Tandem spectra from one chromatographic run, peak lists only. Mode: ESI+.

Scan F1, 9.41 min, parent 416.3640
57.0706 [31]
150.0675 [227]
151.0753 [999]
152.0803 [84]
177.0909 [124]
191.1066 [240]
192.1101 [34]
205.1220 [48]
416.3641 [74]

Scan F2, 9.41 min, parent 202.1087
68.0501 [32]
79.0295 [44]
93.0451 [59]
119.0605 [36]
120.0557 [137]
121.0637 [44]
134.0713 [39]
161.0821 [999]
162.0863 [46]
179.0929 [31]
202.1101 [79]

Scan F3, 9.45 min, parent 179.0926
56.0138 [292]
68.0499 [62]
95.0607 [288]
96.0557 [48]
97.0399 [207]
97.0760 [49]
110.0713 [56]
120.0554 [40]
136.0870 [108]
137.0820 [999]
138.1027 [88]
161.0819 [54]
162.1025 [63]
179.0943 [138]

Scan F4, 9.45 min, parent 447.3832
57.0705 [89]
69.0704 [60]
71.0861 [61]
81.0703 [50]
83.0860 [53]
95.0860 [45]
107.0859 [100]
135.0804 [490]
139.0754 [67]
149.0959 [43]
163.0751 [330]
163.1112 [43]
165.0908 [999]
166.0941 [65]
181.0858 [90]
191.1066 [56]
205.1223 [66]

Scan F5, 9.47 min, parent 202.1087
79.0295 [43]
93.0452 [49]
119.0604 [40]
120.0557 [148]
121.0633 [34]
134.0715 [36]
161.0820 [999]
162.0873 [49]
179.0924 [63]
202.1094 [127]

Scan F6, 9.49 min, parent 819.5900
67.0547 [31]
95.0860 [45]
101.0712 [32]
109.1012 [37]
151.0756 [33]
187.0363 [598]
499.3651 [30]
637.5320 [56]
655.5422 [999]
656.5465 [218]
671.5333 [141]

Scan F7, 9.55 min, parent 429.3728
57.0706 [195]
69.0705 [45]
71.0861 [149]
81.0704 [57]
85.1016 [87]
95.0858 [60]
109.1014 [37]
149.0959 [108]
163.1116 [169]
164.0833 [30]
165.0909 [999]
166.0944 [68]
175.1116 [67]
177.0910 [129]
187.1118 [34]
191.1065 [142]
201.1273 [34]
205.1222 [145]
219.1381 [57]

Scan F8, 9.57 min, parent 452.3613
75.0996 [39]
145.1275 [46]
186.0650 [890]
187.0365 [637]
285.9700 [45]
318.7931 [50]
326.6804 [45]
452.3626 [999]

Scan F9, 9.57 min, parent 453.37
186.0651 [594]
187.0366 [999]
187.0687 [79]
188.0421 [97]
308.8077 [88]
318.7923 [108]
336.8024 [108]
453.3749 [305]

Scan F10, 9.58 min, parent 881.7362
186.0652 [181]
187.0366 [65]
452.3627 [999]
453.3678 [175]

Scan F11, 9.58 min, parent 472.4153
55.0549 [54]
57.0706 [270]
63.9420 [60]
63.9458 [63]
69.0705 [174]
71.0861 [223]
83.0859 [153]
85.1016 [129]
97.1015 [115]
111.1171 [65]
135.0804 [106]
147.0803 [128]
149.0961 [209]
151.0753 [69]
152.1070 [120]
164.1069 [563]
165.0910 [908]
166.0944 [74]
175.1119 [59]
177.0910 [56]
188.1068 [38]
191.1062 [43]
194.1176 [999]
195.1209 [82]
206.1176 [974]
207.1198 [56]
454.4043 [61]
472.4115 [52]

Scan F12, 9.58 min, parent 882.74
186.0651 [236]
187.0366 [214]
187.0682 [39]
452.3627 [999]
453.3679 [465]
454.3734 [37]

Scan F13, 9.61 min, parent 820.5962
187.0365 [306]
479.3491 [55]
547.4110 [89]
655.5428 [340]
656.5453 [297]
671.5378 [999]
672.5416 [274]
820.5856 [70]

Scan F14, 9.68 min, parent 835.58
81.0702 [79]
95.0857 [40]
109.1014 [40]
187.0362 [318]
555.4526 [31]
671.5361 [999]
672.5392 [318]
835.5786 [296]

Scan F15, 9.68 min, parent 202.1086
79.0296 [46]
93.0449 [54]
119.0605 [43]
120.0557 [149]
121.0642 [43]
134.0713 [37]
161.0821 [999]
162.0869 [48]
179.0923 [60]
202.1090 [109]

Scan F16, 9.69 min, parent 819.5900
67.0295 [30]
67.0549 [36]
81.0701 [38]
95.0596 [40]
105.0701 [40]
107.0855 [43]
109.1015 [41]
121.1005 [36]
156.8015 [34]
187.0364 [586]
197.8642 [42]
304.3055 [32]
490.2042 [43]
616.7442 [41]
637.5290 [41]
655.4504 [46]
655.5430 [999]
656.5416 [228]
671.5353 [371]
819.5826 [373]

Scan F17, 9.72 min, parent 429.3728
57.0706 [153]
69.0704 [39]
71.0861 [135]
81.0703 [57]
85.1017 [64]
95.0860 [58]
149.0960 [106]
163.1117 [149]
164.0831 [76]
165.0910 [999]
166.0941 [55]
175.1118 [55]
177.0909 [118]
187.1113 [31]
191.1066 [120]
205.1221 [122]
219.1378 [45]

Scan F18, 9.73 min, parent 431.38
57.0705 [104]
69.0704 [32]
71.0861 [77]
85.1016 [46]
95.0858 [33]
136.0884 [31]
149.0960 [45]
163.1116 [49]
164.0831 [327]
164.1140 [41]
165.0909 [999]
166.0942 [338]
167.0704 [40]
167.0961 [35]
177.0908 [60]
178.0944 [37]
191.1064 [44]
192.1099 [34]
205.1222 [108]
206.1255 [58]
431.3838 [41]

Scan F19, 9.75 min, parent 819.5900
81.0704 [91]
107.0853 [34]
121.1017 [30]
151.0758 [31]
187.0365 [547]
653.5230 [39]
654.1694 [36]
655.5428 [999]
656.5485 [339]
671.5354 [373]
819.5869 [222]

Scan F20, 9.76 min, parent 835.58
81.0702 [90]
107.0856 [31]
121.1013 [39]
187.0363 [256]
312.1328 [72]
639.5042 [36]
671.5359 [999]
672.5422 [287]
803.5575 [46]
835.5819 [352]

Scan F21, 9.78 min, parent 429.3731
57.0706 [185]
69.0705 [48]
71.0861 [149]
81.0704 [50]
83.0861 [31]
85.1017 [82]
95.0860 [61]
109.1014 [30]
149.0962 [95]
163.1118 [167]
164.0834 [68]
165.0910 [999]
166.0944 [55]
175.1117 [50]
177.0910 [138]
187.1120 [34]
191.1067 [130]
201.1271 [34]
205.1223 [128]
219.1380 [56]

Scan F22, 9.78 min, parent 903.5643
69.0704 [47]
475.2119 [83]
491.2037 [92]
501.2290 [276]
502.2062 [41]
503.2535 [56]
515.2502 [42]
519.2397 [323]
520.2453 [72]
529.2253 [137]
531.2393 [485]
532.2443 [96]
537.2536 [99]
547.2348 [999]
548.2380 [235]
549.2523 [41]
557.2167 [89]
559.2343 [89]
564.2372 [67]
565.2444 [228]
566.2484 [66]
575.2288 [504]
576.2314 [105]
591.2618 [65]
597.2329 [41]
607.2552 [328]
608.2584 [78]
625.2665 [104]

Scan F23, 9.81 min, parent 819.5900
187.0366 [500]
655.5428 [999]
656.5457 [289]
671.5330 [41]
819.5895 [76]

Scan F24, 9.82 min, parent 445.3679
55.0549 [186]
57.0706 [728]
69.0704 [860]
71.0861 [433]
81.0704 [424]
83.0860 [756]
85.1015 [256]
93.0701 [291]
95.0859 [509]
97.1014 [569]
107.0857 [286]
109.1013 [333]
111.0807 [128]
111.1170 [256]
121.1012 [166]
123.1171 [162]
135.1168 [227]
137.0600 [355]
138.0674 [146]
139.0753 [999]
149.1330 [138]
151.0757 [300]
163.1479 [184]
165.0546 [245]
165.0907 [390]
175.1117 [75]
177.0909 [166]
417.3727 [178]

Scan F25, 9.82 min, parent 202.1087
68.0500 [33]
79.0296 [56]
93.0451 [63]
120.0558 [156]
121.0640 [42]
134.0713 [44]
161.0822 [999]
162.0866 [59]
179.0924 [53]
202.1090 [117]

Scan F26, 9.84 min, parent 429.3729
57.0706 [159]
69.0705 [42]
71.0861 [134]
81.0704 [47]
85.1016 [72]
95.0858 [56]
109.1015 [35]
149.0961 [95]
163.1117 [151]
164.0832 [103]
165.0910 [999]
166.0943 [59]
175.1118 [53]
177.0911 [124]
191.1066 [118]
205.1221 [135]
219.1377 [43]

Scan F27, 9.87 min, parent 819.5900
187.0365 [409]
637.5276 [32]
655.5424 [999]
656.5448 [278]
671.5344 [32]
819.5880 [82]

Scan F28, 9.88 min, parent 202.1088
68.0502 [34]
79.0295 [49]
93.0451 [49]
119.0607 [33]
120.0558 [156]
121.0633 [32]
161.0821 [999]
162.0864 [57]
179.0928 [56]
202.1092 [109]

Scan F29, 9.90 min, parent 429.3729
57.0706 [188]
69.0706 [51]
71.0862 [134]
81.0704 [58]
83.0860 [38]
85.1017 [75]
95.0860 [61]
109.1014 [42]
149.0961 [91]
163.1118 [142]
164.0832 [80]
165.0910 [999]
166.0946 [49]
175.1118 [54]
177.0911 [129]
191.1066 [118]
205.1224 [139]
219.1377 [54]

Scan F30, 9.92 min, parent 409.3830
69.0705 [289]
81.0703 [577]
93.0703 [143]
95.0859 [999]
107.0857 [329]
109.1013 [961]
111.1170 [238]
119.0858 [130]
121.1012 [485]
123.1168 [448]
133.1010 [229]
135.1166 [339]
137.1323 [488]
147.1168 [219]
149.1324 [348]
161.1323 [260]
163.1478 [278]
175.1481 [210]
177.1636 [207]
189.1636 [184]
191.1795 [167]
203.1791 [199]
217.1953 [138]
231.2105 [156]
245.2269 [180]
271.2417 [161]
285.2565 [134]
409.3821 [204]

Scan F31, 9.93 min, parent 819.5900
63.9643 [101]
110.0715 [138]
187.0365 [498]
637.5348 [32]
655.5426 [999]
656.5464 [273]
671.5334 [39]
819.5875 [249]

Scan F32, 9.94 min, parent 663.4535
57.0706 [138]
327.0774 [88]
383.1404 [444]
384.1430 [38]
439.2032 [997]
440.2066 [138]
463.3541 [67]
495.2657 [999]
496.2693 [151]
551.3304 [34]

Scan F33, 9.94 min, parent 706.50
57.0706 [46]
383.1404 [112]
439.2031 [522]
440.2068 [64]
495.2657 [999]
496.2690 [145]
551.3284 [115]

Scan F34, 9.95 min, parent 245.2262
67.0548 [50]
69.0704 [108]
79.0546 [42]
81.0703 [169]
83.0859 [87]
93.0702 [122]
95.0858 [381]
97.1013 [46]
107.0856 [287]
109.1013 [755]
110.1046 [55]
111.1170 [80]
119.0856 [121]
121.1012 [549]
123.1168 [466]
133.1009 [83]
135.1167 [369]
137.1323 [263]
147.1162 [66]
149.1323 [223]
151.1479 [65]
161.1321 [202]
163.1480 [105]
175.1479 [502]
176.1512 [41]
189.1634 [253]
203.1796 [45]
245.2261 [999]

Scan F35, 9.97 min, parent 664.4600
57.0706 [176]
327.0775 [124]
383.1405 [495]
384.1440 [172]
439.2032 [999]
440.2064 [432]
441.2087 [39]
495.2658 [856]
496.2691 [476]
497.2723 [48]
551.3263 [33]

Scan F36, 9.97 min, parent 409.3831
69.0705 [290]
81.0704 [443]
83.0860 [128]
93.0703 [126]
95.0859 [999]
107.0858 [398]
109.1014 [764]
111.1170 [216]
119.0856 [158]
121.1013 [441]
123.1170 [509]
133.1012 [180]
135.1169 [428]
137.1324 [427]
147.1168 [175]
149.1324 [378]
151.1481 [133]
161.1324 [268]
163.1479 [280]
175.1481 [223]
177.1637 [287]
189.1634 [182]
191.1796 [164]
203.1791 [181]
231.2106 [138]
245.2269 [164]
271.2422 [130]
409.3820 [169]

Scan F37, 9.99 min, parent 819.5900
64.0442 [42]
64.0479 [70]
81.0702 [37]
110.0715 [159]
187.0365 [406]
295.1300 [45]
312.1323 [46]
637.5333 [33]
654.5306 [41]
655.5421 [999]
656.5463 [271]
671.5323 [48]
801.5764 [48]
819.5838 [462]

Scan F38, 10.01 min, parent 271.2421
69.0705 [769]
81.0703 [198]
93.0702 [187]
95.0859 [580]
105.0701 [286]
107.0857 [338]
109.1015 [594]
111.1171 [484]
119.0857 [437]
121.1012 [355]
123.1169 [307]
133.1012 [454]
135.1169 [448]
137.1324 [137]
145.1012 [154]
147.1168 [579]
149.1320 [151]
159.1169 [257]
161.1323 [999]
163.1479 [207]
173.1325 [288]
175.1481 [582]
177.1637 [146]
187.1478 [292]
201.1637 [330]
215.1796 [350]
229.1943 [136]
271.2417 [756]

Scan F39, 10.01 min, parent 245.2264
67.0548 [74]
69.0704 [131]
81.0704 [197]
83.0860 [84]
93.0702 [119]
95.0859 [379]
97.1016 [45]
105.0701 [58]
107.0858 [273]
109.1014 [734]
110.1047 [45]
111.1170 [70]
119.0853 [116]
121.1013 [532]
123.1170 [453]
133.1013 [75]
135.1168 [360]
137.1324 [265]
147.1168 [86]
149.1325 [233]
151.1480 [39]
161.1326 [209]
163.1481 [106]
175.1481 [442]
176.1519 [51]
189.1636 [215]
203.1797 [57]
245.2262 [999]

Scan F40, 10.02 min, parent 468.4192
69.0702 [39]
70.0656 [65]
81.0702 [95]
93.0702 [33]
95.0856 [89]
107.0857 [75]
109.1013 [83]
119.0855 [39]
121.1011 [80]
122.0962 [52]
123.1166 [57]
133.1012 [44]
135.1165 [83]
136.1116 [35]
137.1324 [41]
147.1166 [44]
149.1325 [28]
161.1324 [34]
163.1477 [52]
189.1631 [52]
203.1793 [35]
217.1951 [119]
246.2204 [49]
257.2264 [35]
260.2372 [40]
344.2945 [31]
450.4104 [36]
468.4193 [999]

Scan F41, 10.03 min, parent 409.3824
69.0704 [251]
81.0704 [542]
83.0861 [95]
93.0702 [122]
95.0859 [999]
107.0858 [378]
109.1014 [654]
111.1170 [242]
119.0857 [130]
121.1013 [444]
123.1169 [541]
133.1012 [163]
135.1169 [424]
137.1324 [777]
147.1168 [256]
149.1324 [512]
161.1323 [282]
163.1480 [348]
175.1481 [214]
177.1636 [177]
189.1637 [120]
191.1799 [93]
201.1635 [125]
203.1792 [119]
245.2264 [115]
257.2266 [165]
271.2420 [312]
409.3811 [115]

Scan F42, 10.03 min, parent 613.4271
55.0549 [446]
67.0547 [277]
69.0704 [504]
79.0548 [289]
81.0703 [702]
83.0860 [361]
93.0703 [847]
95.0496 [318]
95.0858 [927]
105.0701 [662]
107.0857 [753]
109.1014 [550]
119.0857 [999]
121.1013 [821]
123.1171 [379]
131.0860 [249]
133.1010 [463]
135.1169 [404]
143.0857 [296]
145.1009 [609]
147.1167 [339]
157.1009 [458]
159.1169 [344]
171.1167 [309]
197.1321 [255]
209.1322 [275]
333.2027 [389]
334.2056 [424]

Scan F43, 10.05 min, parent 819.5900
81.0703 [36]
187.0366 [389]
241.0829 [62]
242.0915 [53]
312.1331 [264]
653.5253 [48]
655.5423 [999]
656.5470 [308]
819.5852 [349]

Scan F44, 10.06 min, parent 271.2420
55.0549 [235]
57.0706 [242]
69.0705 [811]
71.0861 [241]
81.0703 [243]
93.0702 [219]
95.0859 [636]
97.1016 [225]
105.0701 [248]
107.0856 [329]
109.1014 [638]
111.1171 [521]
119.0859 [396]
121.1014 [383]
123.1169 [452]
133.1015 [350]
135.1169 [564]
147.1166 [583]
149.1329 [280]
159.1166 [329]
161.1324 [999]
163.1486 [216]
173.1325 [258]
175.1478 [599]
187.1485 [253]
201.1639 [311]
215.1796 [320]
271.2419 [910]

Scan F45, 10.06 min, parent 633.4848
81.0704 [18]
95.0860 [22]
147.0415 [114]
204.1119 [577]
205.1167 [57]
366.1792 [50]
367.1880 [167]
438.3456 [23]
451.3565 [46]
452.3618 [47]
633.4853 [999]

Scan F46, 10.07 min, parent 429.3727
57.0706 [169]
69.0705 [50]
71.0861 [145]
81.0704 [66]
83.0860 [35]
85.1015 [73]
95.0859 [66]
109.1012 [43]
149.0959 [93]
163.1115 [138]
164.0830 [80]
165.0909 [999]
166.0942 [45]
175.1118 [53]
177.0909 [133]
187.1117 [35]
191.1064 [132]
205.1221 [129]
219.1378 [47]
311.2945 [31]

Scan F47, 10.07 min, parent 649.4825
95.0860 [34]
147.0416 [166]
147.1162 [30]
148.0490 [117]
187.0357 [70]
203.0683 [46]
204.1120 [800]
217.1199 [95]
224.1390 [35]
243.0994 [44]
271.1318 [45]
341.1712 [53]
355.1847 [32]
365.1735 [49]
383.1822 [408]
450.3442 [92]
453.3330 [103]
454.3392 [131]
468.3574 [999]
469.3587 [141]
605.4883 [50]
631.4690 [165]
649.4780 [772]

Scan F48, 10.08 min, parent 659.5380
63.0104 [52]
81.0703 [53]
88.9073 [59]
89.0602 [109]
95.0858 [106]
103.8716 [53]
107.0860 [100]
109.1013 [72]
121.1009 [87]
133.1014 [66]
135.1167 [92]
234.1603 [82]
520.3951 [67]
603.9829 [63]
637.8018 [64]
659.5380 [999]

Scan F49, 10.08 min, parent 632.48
147.0415 [191]
204.1120 [999]
205.1154 [63]
365.1712 [127]
366.1764 [50]
367.1884 [132]
451.3545 [122]
632.4717 [73]

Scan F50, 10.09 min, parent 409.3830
69.0705 [216]
81.0704 [500]
93.0704 [137]
95.0860 [999]
107.0858 [326]
109.1015 [683]
111.1172 [209]
119.0859 [122]
121.1014 [432]
123.1170 [467]
133.1012 [197]
135.1169 [388]
137.1326 [683]
147.1168 [263]
149.1327 [464]
151.1484 [92]
161.1324 [301]
163.1481 [345]
175.1482 [243]
177.1638 [155]
189.1642 [147]
203.1793 [124]
215.1793 [101]
231.2109 [101]
245.2259 [95]
257.2263 [129]
271.2422 [275]
409.3833 [104]

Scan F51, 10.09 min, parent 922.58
459.2167 [237]
473.2332 [432]
474.2369 [234]
485.2344 [343]
503.2443 [790]
504.2503 [407]
513.2296 [235]
514.2323 [207]
515.2437 [700]
516.2470 [352]
531.2393 [759]
532.2438 [428]
533.2540 [342]
549.2507 [188]
559.2341 [614]
560.2371 [274]
591.2611 [347]
609.2686 [224]
825.5305 [716]
826.5340 [731]
843.5413 [950]
844.5436 [999]
845.5471 [212]
853.5241 [488]
854.5286 [584]
885.5546 [182]
886.5556 [207]
904.5649 [222]

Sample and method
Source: Euphorbiaceae
MS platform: Q-Exactive Plus
Preparation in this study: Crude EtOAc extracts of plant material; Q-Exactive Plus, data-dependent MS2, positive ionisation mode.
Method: Q-Exactive Plus, ddMS2, positive mode
Extract: ethyl acetate
Material: plant crude extract
Setting: New Caledonia
Title: New Caledonian Euphorbiaceae part1
